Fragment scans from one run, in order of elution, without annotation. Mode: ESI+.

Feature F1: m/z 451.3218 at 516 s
81.069 : 0.18
95.085 : 0.23
96.093 : 0.22
145.049 : 0.24
147.112 : 0.24
173.097 : 0.16
184.071 : 0.21
237.089 : 0.30
244.021 : 0.29
244.276 : 0.22
274.245 : 0.18
275.277 : 0.37
307.073 : 0.18
337.158 : 0.21
341.224 : 0.21
359.238 : 0.18
389.185 : 0.23
421.874 : 0.16
425.304 : 0.17
434.322 : 0.21
449.281 : 0.24
451.316 : 1.00

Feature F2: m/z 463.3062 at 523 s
88.075 : 0.26
157.047 : 0.23
159.112 : 0.19
178.961 : 0.25
184.074 : 0.22
205.088 : 0.22
226.249 : 0.20
229.115 : 0.19
252.242 : 0.22
269.735 : 0.20
278.113 : 0.14
291.172 : 0.15
303.203 : 0.27
307.108 : 0.23
311.305 : 0.14
328.226 : 0.16
339.195 : 0.24
351.173 : 0.58
420.266 : 0.17
461.132 : 0.23
461.470 : 0.15
463.303 : 1.00

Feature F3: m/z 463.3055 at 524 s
141.053 : 0.24
153.067 : 0.31
189.089 : 0.23
198.962 : 0.25
223.128 : 0.23
225.123 : 0.48
228.986 : 0.21
254.249 : 0.26
257.896 : 0.21
267.021 : 0.32
274.694 : 0.22
290.209 : 0.34
295.776 : 0.22
351.175 : 0.96
356.098 : 0.23
407.201 : 0.27
407.235 : 0.22
444.353 : 0.22
446.188 : 0.22
461.317 : 0.30
461.355 : 0.23
463.302 : 1.00

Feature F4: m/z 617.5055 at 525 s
85.879 : 0.19
135.122 : 0.19
158.110 : 0.20
219.171 : 0.20
247.238 : 0.19
252.226 : 0.47
264.266 : 0.69
265.270 : 0.41
266.261 : 0.18
269.184 : 0.21
283.271 : 0.20
327.215 : 0.22
331.141 : 0.21
347.173 : 0.20
362.242 : 0.17
363.230 : 0.24
474.468 : 0.54
475.464 : 0.55
492.474 : 1.00
493.480 : 0.33
547.305 : 0.18
615.368 : 0.21

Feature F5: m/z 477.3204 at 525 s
102.973 : 0.19
104.103 : 0.19
133.046 : 0.25
144.081 : 0.22
149.092 : 0.22
153.051 : 0.59
153.084 : 0.23
161.057 : 0.18
202.162 : 0.20
233.292 : 0.23
253.067 : 0.31
261.148 : 0.18
289.258 : 0.19
289.285 : 0.22
292.896 : 0.21
341.092 : 0.19
341.254 : 0.21
343.230 : 0.21
356.131 : 0.19
365.188 : 0.52
417.425 : 0.19
477.319 : 1.00

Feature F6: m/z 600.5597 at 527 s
124.116 : 0.08
137.100 : 0.08
142.075 : 0.07
146.119 : 0.07
178.094 : 0.07
195.114 : 0.09
198.026 : 0.08
213.126 : 0.09
223.107 : 0.08
223.151 : 0.08
228.225 : 0.07
253.190 : 0.08
266.254 : 0.07
284.303 : 0.07
300.288 : 0.15
329.237 : 0.15
466.310 : 0.08
538.511 : 0.07
539.533 : 0.14
544.330 : 0.09
566.273 : 0.09
600.553 : 1.00

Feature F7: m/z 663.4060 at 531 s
73.946 : 0.23
168.074 : 0.21
251.964 : 0.24
256.225 : 0.22
308.907 : 0.20
338.270 : 0.27
351.298 : 0.29
352.301 : 0.23
393.222 : 0.22
432.249 : 0.24
490.273 : 0.21
510.467 : 0.26
571.337 : 0.23
572.350 : 0.20
603.411 : 0.30
607.405 : 0.21
621.373 : 0.21
660.473 : 0.29
660.511 : 0.26
661.389 : 1.00
661.598 : 0.23
663.397 : 0.87

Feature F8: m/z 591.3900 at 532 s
129.066 : 0.08
156.103 : 0.09
184.083 : 0.11
242.046 : 0.10
253.203 : 0.11
261.142 : 0.09
308.221 : 0.10
323.226 : 0.09
341.191 : 0.10
350.144 : 0.10
367.130 : 0.09
454.799 : 0.09
459.208 : 0.08
461.229 : 0.14
463.374 : 0.09
478.245 : 0.08
479.260 : 0.25
507.294 : 0.10
559.446 : 0.08
588.413 : 0.11
588.587 : 0.11
591.385 : 1.00

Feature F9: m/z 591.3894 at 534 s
100.111 : 0.38
147.114 : 0.31
151.075 : 0.34
259.194 : 0.37
266.141 : 0.34
294.112 : 0.30
302.296 : 0.38
303.165 : 0.42
305.841 : 0.34
334.195 : 0.35
335.199 : 0.36
349.124 : 0.31
362.332 : 0.45
416.803 : 0.55
420.380 : 0.37
447.284 : 0.48
453.269 : 0.32
525.416 : 0.34
548.552 : 0.34
588.525 : 0.44
589.519 : 0.33
591.392 : 1.00

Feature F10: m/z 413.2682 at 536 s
121.100 : 0.29
129.068 : 0.32
141.043 : 0.24
164.187 : 0.28
171.002 : 0.45
173.032 : 0.31
183.082 : 0.30
189.017 : 1.00
199.136 : 0.27
213.167 : 0.29
284.827 : 0.36
286.356 : 0.35
290.331 : 0.51
290.833 : 0.24
301.138 : 0.68
302.137 : 0.41
346.221 : 0.28
355.197 : 0.27
368.331 : 0.26
405.287 : 0.26
410.485 : 0.30
411.347 : 0.28

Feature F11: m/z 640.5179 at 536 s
145.107 : 0.04
146.815 : 0.05
183.116 : 0.04
199.111 : 0.03
239.134 : 0.04
249.184 : 0.03
271.197 : 0.04
272.864 : 0.03
274.760 : 0.04
285.189 : 0.04
302.200 : 0.07
317.176 : 0.04
338.342 : 0.27
339.343 : 0.08
356.240 : 0.04
403.100 : 0.04
417.279 : 0.04
457.195 : 0.04
477.319 : 0.08
637.491 : 0.04
638.470 : 0.10
640.515 : 1.00

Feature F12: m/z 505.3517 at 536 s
135.001 : 0.45
153.057 : 0.28
169.081 : 0.28
170.011 : 0.24
185.125 : 0.40
195.097 : 0.43
200.953 : 0.31
222.896 : 0.24
249.108 : 1.00
250.112 : 0.56
254.242 : 0.30
295.163 : 0.31
301.201 : 0.34
318.786 : 0.30
371.150 : 0.25
404.323 : 0.32
437.279 : 0.28
451.209 : 0.27
458.390 : 0.30
465.335 : 0.68
465.372 : 0.32
502.412 : 0.26

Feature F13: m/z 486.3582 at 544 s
148.929 : 0.11
151.119 : 0.10
200.201 : 0.12
205.196 : 0.11
219.188 : 0.11
220.926 : 0.11
228.237 : 0.13
231.252 : 0.10
244.083 : 0.11
262.115 : 0.22
263.087 : 0.09
263.158 : 0.11
273.791 : 0.12
286.305 : 0.10
312.246 : 0.12
371.085 : 0.10
374.228 : 0.93
375.232 : 0.33
377.414 : 0.09
420.433 : 0.21
483.426 : 0.08
486.358 : 1.00

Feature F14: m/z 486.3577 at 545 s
135.969 : 0.16
149.076 : 0.18
162.099 : 0.20
254.858 : 0.16
262.104 : 0.39
269.902 : 0.16
277.192 : 0.17
284.270 : 0.17
287.148 : 0.18
324.874 : 0.19
325.735 : 0.19
374.227 : 0.84
374.284 : 0.18
375.230 : 0.19
378.177 : 0.17
383.159 : 0.19
418.361 : 0.15
426.184 : 0.15
483.466 : 0.15
484.376 : 0.15
484.454 : 0.15
486.358 : 1.00

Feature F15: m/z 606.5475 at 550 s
135.119 : 0.04
146.952 : 0.04
189.135 : 0.03
200.947 : 0.04
234.221 : 0.03
235.142 : 0.03
295.088 : 0.04
295.167 : 0.04
300.288 : 0.27
301.290 : 0.07
318.281 : 0.03
328.320 : 0.22
329.323 : 0.03
368.205 : 0.05
511.315 : 0.05
512.323 : 0.03
523.084 : 0.03
545.328 : 0.03
546.393 : 0.03
546.499 : 0.03
577.393 : 0.03
606.541 : 1.00

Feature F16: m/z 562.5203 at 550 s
115.087 : 0.07
154.166 : 0.08
159.084 : 0.09
184.074 : 0.09
185.130 : 0.06
192.893 : 0.06
197.089 : 0.07
215.029 : 0.07
226.950 : 0.17
256.263 : 1.00
256.300 : 0.08
257.264 : 0.37
259.181 : 0.06
284.295 : 0.78
285.291 : 0.20
299.192 : 0.07
390.792 : 0.09
416.791 : 0.07
449.251 : 0.07
528.310 : 0.07
560.589 : 0.06
562.516 : 0.73

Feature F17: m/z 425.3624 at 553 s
107.965 : 0.11
123.079 : 0.16
184.076 : 0.14
222.899 : 0.04
240.919 : 0.11
242.922 : 0.12
244.885 : 0.11
247.200 : 0.02
262.893 : 0.11
262.932 : 0.19
296.336 : 0.04
298.344 : 0.26
301.149 : 0.08
302.981 : 0.12
340.361 : 0.11
341.180 : 0.10
354.313 : 0.02
365.128 : 0.19
422.418 : 0.08
423.706 : 0.07
425.359 : 1.00

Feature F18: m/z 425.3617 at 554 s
150.009 : 0.11
150.038 : 0.14
164.991 : 0.24
175.076 : 0.20
184.073 : 0.16
198.984 : 0.19
203.959 : 0.18
208.184 : 0.19
210.974 : 0.17
222.908 : 0.18
240.911 : 0.17
282.278 : 0.21
298.351 : 0.14
299.336 : 0.16
323.709 : 0.14
373.172 : 0.12
387.195 : 0.15
387.222 : 0.13
398.354 : 0.24
406.461 : 0.18
423.485 : 0.16
425.359 : 1.00

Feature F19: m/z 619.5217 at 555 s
109.105 : 0.13
127.128 : 0.13
147.073 : 0.11
151.146 : 0.15
183.136 : 0.12
219.223 : 0.16
219.954 : 0.11
279.185 : 0.11
323.079 : 0.13
336.220 : 0.15
363.139 : 0.14
372.162 : 0.12
476.478 : 0.12
492.466 : 0.11
494.490 : 1.00
494.580 : 0.12
495.493 : 0.57
495.589 : 0.15
507.334 : 0.11
546.337 : 0.13
617.401 : 0.13
617.545 : 0.21

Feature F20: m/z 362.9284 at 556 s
137.133 : 0.50
157.104 : 0.37
158.964 : 0.84
171.112 : 0.35
196.844 : 0.28
226.920 : 0.30
226.950 : 1.00
249.115 : 0.30
251.181 : 0.30
253.190 : 0.33
268.306 : 0.50
271.217 : 0.32
275.165 : 0.43
296.080 : 0.26
301.180 : 0.33
305.204 : 0.43
307.143 : 0.34
308.162 : 0.36
332.285 : 0.28
361.148 : 0.32
361.186 : 0.46
361.280 : 0.68

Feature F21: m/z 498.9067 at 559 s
124.118 : 0.10
158.962 : 0.90
173.071 : 0.15
212.236 : 0.17
212.267 : 0.16
226.908 : 0.16
226.947 : 1.00
232.933 : 0.22
240.270 : 0.13
280.296 : 0.18
284.256 : 0.16
300.880 : 0.20
311.298 : 0.14
316.167 : 0.14
322.865 : 0.16
331.213 : 0.12
341.146 : 0.14
365.181 : 0.11
457.279 : 0.15
496.333 : 0.25
496.386 : 0.13
497.228 : 0.17

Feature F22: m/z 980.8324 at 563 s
135.008 : 0.11
158.964 : 0.11
211.151 : 0.10
226.950 : 0.10
350.237 : 0.10
355.197 : 0.17
366.905 : 0.09
396.360 : 0.12
430.912 : 0.12
438.195 : 0.14
441.295 : 0.16
442.300 : 0.17
562.515 : 1.00
562.616 : 0.10
563.520 : 0.50
564.521 : 0.21
575.212 : 0.12
625.519 : 0.11
774.423 : 0.10
803.613 : 0.12
842.636 : 0.10
848.507 : 0.11

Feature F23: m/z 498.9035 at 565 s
90.979 : 0.18
122.062 : 0.22
140.112 : 0.19
158.963 : 1.00
161.123 : 0.18
184.906 : 0.14
212.234 : 0.20
221.219 : 0.17
226.950 : 0.99
228.235 : 0.17
230.923 : 0.16
231.059 : 0.19
311.299 : 0.20
312.307 : 0.14
327.205 : 0.15
335.164 : 0.20
388.892 : 0.16
431.440 : 0.17
441.308 : 0.20
464.471 : 0.14
494.364 : 0.18
496.822 : 0.36

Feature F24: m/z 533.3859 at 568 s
128.958 : 0.26
134.976 : 0.23
158.964 : 0.24
205.162 : 0.26
220.037 : 0.31
249.110 : 1.00
249.149 : 0.25
250.115 : 0.21
258.247 : 0.23
267.112 : 0.22
273.110 : 0.21
280.726 : 0.29
342.272 : 0.23
423.306 : 0.22
433.304 : 0.32
434.309 : 0.40
471.375 : 0.23
485.343 : 0.20
493.332 : 0.21
513.337 : 0.21
530.407 : 0.20
531.351 : 0.20

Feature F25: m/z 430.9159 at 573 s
111.081 : 0.28
138.918 : 0.30
147.078 : 0.18
158.067 : 0.31
158.962 : 1.00
159.964 : 0.23
184.079 : 0.17
185.038 : 0.19
226.942 : 0.16
236.092 : 0.19
252.867 : 0.18
296.103 : 0.16
297.752 : 0.22
298.349 : 0.17
311.300 : 0.17
312.854 : 0.16
375.326 : 0.16
397.329 : 0.17
401.236 : 0.15
429.164 : 0.17
429.255 : 0.18
429.315 : 0.24

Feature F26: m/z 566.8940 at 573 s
113.056 : 0.13
142.934 : 0.11
158.965 : 0.68
171.111 : 0.13
196.988 : 0.13
210.134 : 0.12
223.231 : 0.14
226.951 : 1.00
227.953 : 0.22
240.146 : 0.14
242.795 : 0.13
261.157 : 0.12
277.095 : 0.12
284.295 : 0.26
310.312 : 0.12
314.299 : 0.14
315.205 : 0.12
365.435 : 0.13
397.143 : 0.16
540.873 : 0.12
551.550 : 0.14
563.377 : 0.19

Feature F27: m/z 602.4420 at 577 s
123.119 : 0.11
179.105 : 0.25
188.960 : 0.12
225.075 : 0.15
226.085 : 0.13
239.106 : 0.12
243.121 : 0.12
246.160 : 0.11
261.142 : 0.15
281.150 : 0.13
347.213 : 0.11
358.206 : 0.11
365.212 : 0.11
430.369 : 0.11
452.254 : 0.11
490.310 : 0.16
491.317 : 0.12
545.371 : 0.25
546.416 : 0.11
586.467 : 0.12
588.830 : 0.12
602.439 : 1.00

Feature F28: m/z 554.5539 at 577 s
119.096 : 0.13
122.082 : 0.11
220.973 : 0.12
235.207 : 0.11
256.257 : 0.12
270.276 : 0.18
283.262 : 0.39
284.293 : 0.35
297.276 : 0.41
298.309 : 0.29
302.307 : 0.12
303.311 : 0.12
308.903 : 0.11
311.294 : 1.00
312.294 : 0.35
489.220 : 0.12
492.512 : 0.13
504.516 : 0.17
537.383 : 0.12
551.345 : 0.12
551.631 : 0.13
554.548 : 0.90

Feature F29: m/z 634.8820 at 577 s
158.962 : 0.20
169.938 : 0.06
226.950 : 1.00
226.986 : 0.07
227.956 : 0.06
259.147 : 0.06
294.931 : 0.07
296.029 : 0.07
351.149 : 0.05
351.227 : 0.06
362.925 : 0.09
365.809 : 0.06
380.345 : 0.08
390.187 : 0.07
420.218 : 0.05
452.287 : 0.05
489.229 : 0.06
535.504 : 0.05
588.386 : 0.06
632.446 : 0.10
632.600 : 0.05
632.848 : 0.07

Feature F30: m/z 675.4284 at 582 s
137.007 : 0.06
181.085 : 0.05
189.122 : 0.06
213.234 : 0.06
216.098 : 0.05
226.951 : 0.09
265.152 : 0.05
286.972 : 0.07
313.270 : 0.06
321.159 : 0.06
333.113 : 0.06
349.232 : 0.06
405.227 : 0.05
419.309 : 0.06
429.297 : 0.05
461.406 : 0.06
488.446 : 0.06
542.499 : 0.05
672.551 : 0.09
672.631 : 0.12
673.509 : 0.06
675.421 : 1.00

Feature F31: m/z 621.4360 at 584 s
107.084 : 0.25
121.101 : 0.27
158.960 : 0.31
189.130 : 0.38
203.150 : 0.26
216.947 : 0.29
235.057 : 0.31
253.073 : 0.34
258.200 : 0.31
281.193 : 0.31
297.186 : 0.35
301.194 : 0.29
381.036 : 0.32
383.369 : 0.26
507.292 : 0.30
507.361 : 0.34
529.349 : 0.28
619.383 : 0.51
619.422 : 0.58
619.529 : 0.56
619.569 : 0.34
621.430 : 1.00

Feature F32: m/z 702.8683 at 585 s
109.105 : 0.13
125.000 : 0.14
184.004 : 0.13
184.075 : 0.72
226.950 : 1.00
226.995 : 0.19
294.932 : 0.16
295.311 : 0.15
297.218 : 0.13
325.270 : 0.12
339.291 : 0.34
346.273 : 0.14
349.251 : 0.13
362.349 : 0.20
362.923 : 0.61
363.926 : 0.12
364.260 : 0.12
365.260 : 0.13
428.260 : 0.13
645.402 : 0.24
700.474 : 0.28
700.535 : 0.22

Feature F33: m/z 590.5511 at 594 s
169.102 : 0.16
173.064 : 0.15
174.138 : 0.16
187.158 : 0.12
193.081 : 0.12
203.006 : 0.13
210.040 : 0.13
218.130 : 0.14
235.134 : 0.15
247.132 : 0.12
283.261 : 0.27
284.292 : 0.85
288.269 : 0.14
312.329 : 0.40
313.327 : 0.14
338.342 : 0.39
528.449 : 0.12
556.346 : 0.16
587.558 : 0.13
588.503 : 0.14
588.874 : 0.13
590.550 : 1.00

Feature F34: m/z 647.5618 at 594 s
124.110 : 0.11
127.095 : 0.11
162.135 : 0.11
175.042 : 0.12
243.944 : 0.11
247.145 : 0.14
251.094 : 0.13
322.126 : 0.14
326.874 : 0.11
350.200 : 0.11
393.187 : 0.11
398.887 : 0.14
405.312 : 0.11
406.228 : 0.12
463.319 : 0.14
501.456 : 0.14
536.338 : 0.17
570.486 : 0.11
589.506 : 0.12
645.451 : 0.13
645.495 : 0.15
647.558 : 1.00

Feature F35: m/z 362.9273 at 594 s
90.979 : 0.42
131.090 : 0.27
158.965 : 1.00
159.964 : 0.22
193.081 : 0.25
205.114 : 0.28
221.075 : 0.28
226.949 : 0.22
241.094 : 0.17
250.111 : 0.30
268.297 : 0.19
335.189 : 0.22
346.155 : 0.13
360.952 : 0.28
361.183 : 0.26
361.234 : 0.19
361.277 : 0.21

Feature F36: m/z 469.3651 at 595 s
56.912 : 0.35
116.049 : 1.00
128.951 : 0.35
149.126 : 0.38
167.075 : 0.70
171.107 : 0.95
172.071 : 0.44
193.026 : 0.46
200.954 : 0.32
215.123 : 0.59
227.211 : 0.62
279.149 : 0.70
337.236 : 0.63
347.296 : 0.48
350.338 : 0.56
353.188 : 0.60
361.047 : 0.63
369.215 : 0.29
429.273 : 0.44
466.570 : 0.65
467.333 : 0.65
469.367 : 0.59

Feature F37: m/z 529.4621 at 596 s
123.040 : 0.14
123.141 : 0.14
140.139 : 0.13
183.101 : 0.12
255.125 : 0.13
255.151 : 0.12
301.174 : 0.17
305.178 : 0.14
403.321 : 0.17
413.348 : 0.11
416.724 : 0.15
474.400 : 0.12
482.383 : 0.11
483.331 : 0.12
486.476 : 0.11
500.157 : 0.14
525.299 : 0.18
527.339 : 0.19
527.449 : 0.23
527.513 : 0.12
527.563 : 0.14
529.459 : 1.00

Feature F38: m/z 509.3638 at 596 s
146.103 : 0.33
151.039 : 0.25
161.129 : 0.25
198.225 : 0.31
205.151 : 0.33
226.945 : 0.22
256.265 : 0.35
256.309 : 0.24
283.280 : 0.29
339.152 : 0.24
371.159 : 0.25
397.242 : 0.24
405.332 : 0.27
406.154 : 0.27
413.372 : 0.27
449.244 : 0.29
449.336 : 0.78
450.340 : 0.41
491.371 : 0.44
492.341 : 0.23
507.337 : 0.51
509.358 : 1.00

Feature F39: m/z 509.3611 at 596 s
121.099 : 0.21
127.115 : 0.25
171.003 : 0.16
193.114 : 0.23
208.977 : 0.16
226.944 : 0.18
228.135 : 0.22
256.260 : 0.22
257.264 : 0.16
268.137 : 0.16
283.261 : 0.15
330.237 : 0.20
336.662 : 0.16
377.152 : 0.20
449.343 : 0.28
449.403 : 0.19
450.334 : 0.17
469.332 : 0.18
487.081 : 0.17
491.291 : 0.22
507.329 : 0.30
509.358 : 1.00

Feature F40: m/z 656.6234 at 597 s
119.081 : 0.58
131.085 : 0.68
145.088 : 0.62
158.078 : 0.59
162.076 : 0.58
213.158 : 0.54
226.950 : 0.83
228.228 : 0.60
253.137 : 0.55
257.226 : 0.56
295.150 : 0.65
311.293 : 1.00
348.211 : 0.53
450.230 : 0.56
455.389 : 0.60
499.445 : 0.65
533.513 : 0.60
550.551 : 0.58
622.444 : 0.59
646.228 : 0.58
654.520 : 0.55
654.598 : 0.58

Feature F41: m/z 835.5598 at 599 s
101.061 : 0.10
173.079 : 0.11
184.072 : 0.36
226.949 : 0.15
296.052 : 0.11
301.215 : 0.11
354.167 : 0.11
362.919 : 0.25
363.939 : 0.22
430.912 : 0.80
459.264 : 0.12
481.041 : 0.10
498.893 : 0.15
605.422 : 0.11
629.525 : 0.10
707.542 : 0.11
714.830 : 0.10
768.484 : 0.11
781.506 : 0.10
832.557 : 0.10
833.526 : 0.15
835.552 : 1.00

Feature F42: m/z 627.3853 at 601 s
99.990 : 0.10
131.080 : 0.08
135.114 : 0.08
135.136 : 0.09
161.095 : 0.08
179.070 : 0.08
199.147 : 0.22
216.926 : 0.11
218.914 : 0.09
226.945 : 0.16
241.078 : 0.08
310.331 : 0.09
475.409 : 0.09
488.380 : 0.08
521.298 : 0.13
535.318 : 0.09
567.360 : 0.10
569.469 : 0.08
625.469 : 0.18
625.491 : 0.09
625.516 : 0.11
627.381 : 1.00

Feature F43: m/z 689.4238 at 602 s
133.099 : 0.30
155.086 : 0.31
158.965 : 0.30
161.097 : 0.32
209.124 : 0.29
223.128 : 0.34
255.185 : 0.32
277.251 : 0.29
351.007 : 0.29
389.289 : 0.30
539.363 : 0.30
605.911 : 0.32
629.402 : 0.52
631.422 : 1.00
631.464 : 0.57
632.415 : 0.45
632.503 : 0.34
633.423 : 0.32
686.446 : 0.50
686.575 : 0.29
687.559 : 0.29
689.421 : 0.92

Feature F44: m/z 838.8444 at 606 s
106.949 : 0.15
158.963 : 0.16
168.074 : 0.15
184.072 : 0.27
188.157 : 0.15
193.164 : 0.19
226.950 : 0.71
307.154 : 0.16
355.891 : 0.15
362.927 : 0.42
430.913 : 1.00
431.921 : 0.29
480.313 : 0.20
566.883 : 0.30
596.490 : 0.19
634.859 : 0.15
683.555 : 0.18
768.613 : 0.18
774.489 : 0.15
835.552 : 0.36
836.569 : 0.36
836.681 : 0.19

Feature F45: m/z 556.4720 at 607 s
150.006 : 0.28
158.962 : 0.23
181.080 : 0.23
216.920 : 0.33
226.952 : 0.27
235.131 : 0.22
264.269 : 0.22
269.187 : 0.25
285.115 : 0.35
305.208 : 0.24
319.710 : 0.26
333.291 : 0.29
374.229 : 0.24
403.220 : 0.26
449.297 : 0.31
459.242 : 0.29
485.364 : 0.30
510.299 : 0.24
554.450 : 0.47
554.606 : 0.30
554.855 : 0.26
556.472 : 1.00

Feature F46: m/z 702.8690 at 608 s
119.085 : 0.10
135.112 : 0.09
226.950 : 1.00
227.954 : 0.14
229.965 : 0.10
265.259 : 0.10
312.266 : 0.10
340.285 : 0.10
340.307 : 0.10
362.927 : 0.23
380.741 : 0.10
430.992 : 0.09
463.194 : 0.09
485.935 : 0.11
538.338 : 0.09
547.454 : 0.11
561.555 : 0.13
569.386 : 0.17
570.380 : 0.21
642.466 : 0.09
699.541 : 0.14
700.647 : 0.40

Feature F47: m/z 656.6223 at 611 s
115.086 : 0.17
125.133 : 0.18
177.050 : 0.18
181.080 : 0.17
226.951 : 0.17
269.135 : 0.20
294.935 : 0.17
310.296 : 0.19
315.185 : 0.16
336.935 : 0.23
339.195 : 0.18
349.203 : 0.23
371.330 : 0.22
380.198 : 0.18
502.873 : 0.17
559.432 : 0.17
588.419 : 0.17
591.407 : 0.21
620.402 : 0.19
653.427 : 0.28
653.473 : 0.21
656.620 : 1.00

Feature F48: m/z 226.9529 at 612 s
66.927 : 0.15
90.979 : 1.00

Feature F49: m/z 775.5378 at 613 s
98.982 : 0.15
181.067 : 0.13
184.073 : 0.93
209.159 : 0.13
235.018 : 0.12
282.288 : 0.14
292.202 : 0.13
309.127 : 0.12
318.297 : 0.14
394.217 : 0.12
430.918 : 0.15
472.482 : 0.14
495.282 : 0.12
575.542 : 0.12
596.562 : 0.19
601.626 : 0.12
614.563 : 0.43
614.668 : 0.17
687.498 : 0.12
716.422 : 0.14
762.602 : 0.12
775.530 : 1.00

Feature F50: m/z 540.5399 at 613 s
107.967 : 0.31
135.003 : 0.51
155.057 : 0.24
193.084 : 0.28
200.951 : 0.30
237.770 : 0.27
253.055 : 0.33
256.260 : 0.97
257.274 : 0.43
283.265 : 0.38
285.305 : 0.26
293.005 : 0.31
301.303 : 0.28
311.193 : 0.32
311.294 : 0.84
312.300 : 0.68
350.844 : 0.24
409.205 : 0.24
419.203 : 0.28
475.297 : 0.26
507.539 : 0.29
540.533 : 1.00

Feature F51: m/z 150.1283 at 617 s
107.072 : 0.38
117.051 : 0.40
118.048 : 0.36
120.070 : 0.40
121.087 : 0.40
132.079 : 0.56
133.074 : 0.94
134.095 : 0.84
135.108 : 1.00
136.110 : 0.92
148.097 : 0.25

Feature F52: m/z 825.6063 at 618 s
88.958 : 0.40
104.110 : 0.50
107.849 : 0.64
121.100 : 0.39
124.997 : 0.41
146.984 : 0.49
147.089 : 0.44
164.011 : 0.50
184.073 : 1.00
184.103 : 0.43
274.176 : 0.47
294.934 : 0.44
352.896 : 0.46
394.184 : 0.42
420.880 : 0.64
441.280 : 0.46
449.322 : 0.39
469.063 : 0.45
540.457 : 0.41
754.552 : 0.39
770.549 : 0.55
822.600 : 0.41

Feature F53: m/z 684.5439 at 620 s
97.099 : 0.33
99.043 : 0.39
109.100 : 0.38
119.088 : 0.45
151.075 : 0.34
197.078 : 0.40
206.880 : 0.40
209.129 : 0.38
225.073 : 1.00
278.152 : 0.42
285.283 : 0.36
348.296 : 0.35
375.334 : 0.33
398.338 : 0.36
584.527 : 0.35
585.547 : 0.41
647.426 : 0.38
650.471 : 0.40
669.520 : 0.33
681.544 : 0.34
682.643 : 0.47
682.759 : 0.36

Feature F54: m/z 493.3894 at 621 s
107.965 : 0.11
156.992 : 0.08
226.962 : 0.10
269.137 : 0.45
289.251 : 0.09
307.151 : 0.09
309.134 : 0.07
321.723 : 0.10
347.362 : 0.08
355.332 : 0.10
356.229 : 0.09
357.150 : 0.09
361.236 : 0.11
381.261 : 1.00
382.266 : 0.25
382.297 : 0.13
383.271 : 0.08
393.218 : 0.07
394.865 : 0.08
425.215 : 0.07
490.806 : 0.10
493.386 : 0.82

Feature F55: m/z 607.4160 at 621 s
155.086 : 0.18
157.105 : 0.20
165.170 : 0.17
183.058 : 0.22
189.160 : 0.21
211.235 : 0.17
221.139 : 0.21
262.761 : 0.17
270.975 : 0.17
283.265 : 0.34
284.293 : 0.20
295.225 : 0.22
297.087 : 0.17
327.287 : 0.24
410.280 : 0.24
502.329 : 0.20
542.347 : 0.22
555.858 : 0.18
575.847 : 0.18
605.419 : 0.17
605.469 : 0.27
607.415 : 1.00

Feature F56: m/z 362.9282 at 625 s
90.982 : 0.31
110.138 : 0.22
158.965 : 1.00
158.989 : 0.34
177.085 : 0.22
193.081 : 0.34
205.045 : 0.24
223.099 : 0.39
226.980 : 0.26
227.094 : 0.07
242.879 : 0.29
268.300 : 0.16
301.098 : 0.26
320.187 : 0.21
335.218 : 0.24
361.243 : 0.15

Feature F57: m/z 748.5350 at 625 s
117.090 : 0.26
125.096 : 0.24
165.088 : 0.27
168.990 : 0.23
176.961 : 0.34
184.071 : 0.26
185.082 : 0.31
226.950 : 0.74
234.089 : 0.23
251.088 : 0.24
258.011 : 0.27
284.129 : 0.24
303.152 : 0.23
320.149 : 1.00
468.294 : 0.25
572.445 : 0.29
614.382 : 0.28
632.464 : 0.30
744.291 : 0.29
744.536 : 0.25
745.537 : 0.38
746.546 : 0.43

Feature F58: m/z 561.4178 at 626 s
123.040 : 0.45
135.001 : 0.52
158.962 : 0.42
204.177 : 0.38
278.133 : 0.40
337.161 : 0.74
353.243 : 0.31
357.198 : 0.39
420.878 : 0.31
441.264 : 0.34
449.286 : 1.00
450.290 : 0.44
452.283 : 0.33
456.731 : 0.31
501.478 : 0.35
543.417 : 0.38
558.492 : 0.37
559.386 : 0.52
559.421 : 0.57
559.458 : 0.63
559.509 : 0.43
561.412 : 0.96

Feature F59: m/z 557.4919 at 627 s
63.065 : 0.27
116.025 : 0.33
159.125 : 0.40
216.922 : 0.52
216.944 : 0.40
218.929 : 0.27
226.957 : 0.36
228.237 : 0.36
228.947 : 0.28
256.253 : 0.30
297.180 : 0.34
317.233 : 0.38
323.187 : 0.28
337.160 : 0.30
357.144 : 0.32
449.290 : 1.00
512.265 : 0.32
513.057 : 0.28
553.913 : 0.30
555.351 : 0.30
555.473 : 0.47
557.488 : 0.73

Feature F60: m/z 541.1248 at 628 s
135.005 : 0.14
153.168 : 0.15
188.906 : 0.17
221.038 : 0.17
235.094 : 0.15
256.265 : 0.42
266.989 : 0.16
283.057 : 0.20
284.085 : 0.14
284.293 : 0.27
285.304 : 0.15
311.290 : 0.19
312.299 : 0.17
312.338 : 0.15
328.988 : 0.15
341.243 : 0.14
363.796 : 0.21
383.213 : 0.17
467.829 : 0.14
522.521 : 0.19
539.303 : 0.24
541.126 : 1.00

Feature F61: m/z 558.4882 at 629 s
122.100 : 0.18
135.057 : 0.15
171.888 : 0.15
204.144 : 0.18
216.923 : 0.24
218.912 : 0.15
226.951 : 0.39
229.155 : 0.17
238.983 : 0.16
256.264 : 0.24
298.275 : 0.17
310.338 : 0.15
372.282 : 0.16
437.255 : 0.15
461.253 : 0.15
471.376 : 0.15
491.282 : 0.22
499.405 : 0.14
505.321 : 0.20
535.183 : 0.14
554.472 : 0.16
558.488 : 1.00

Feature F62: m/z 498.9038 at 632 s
90.977 : 0.17
111.860 : 0.10
123.123 : 0.13
125.020 : 0.08
137.128 : 0.09
147.005 : 0.10
158.962 : 1.00
159.964 : 0.17
226.950 : 0.43
245.172 : 0.11
252.902 : 0.09
261.148 : 0.09
284.149 : 0.10
293.144 : 0.07
317.218 : 0.09
321.173 : 0.10
341.154 : 0.07
388.279 : 0.11
429.152 : 0.07
464.255 : 0.09
496.297 : 0.07
497.281 : 0.08

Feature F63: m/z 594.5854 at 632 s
119.084 : 0.09
145.102 : 0.11
172.125 : 0.08
192.073 : 0.10
223.143 : 0.08
225.167 : 0.09
226.959 : 0.08
267.206 : 0.08
282.281 : 0.09
283.265 : 0.29
284.264 : 0.12
294.927 : 0.10
312.317 : 0.09
338.339 : 0.60
339.341 : 0.19
342.183 : 0.10
366.345 : 0.10
419.312 : 0.09
461.367 : 0.11
591.430 : 0.14
592.395 : 0.13
594.578 : 1.00

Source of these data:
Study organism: Bryozoan and Tunicates
MS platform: maXis
Preparation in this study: Invertebrate extracts analysed by UPLC-MS/MS on a maXis instrument.
Study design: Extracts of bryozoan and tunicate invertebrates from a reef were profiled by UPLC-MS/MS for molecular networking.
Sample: method: UPLC-MS/MS, maXis; material: invertebrate extract (bryozoan or tunicate)
Study: Moorea Reef Invertebrate Interactions UPLC MS/MS
Tags: SILAC, Yeast
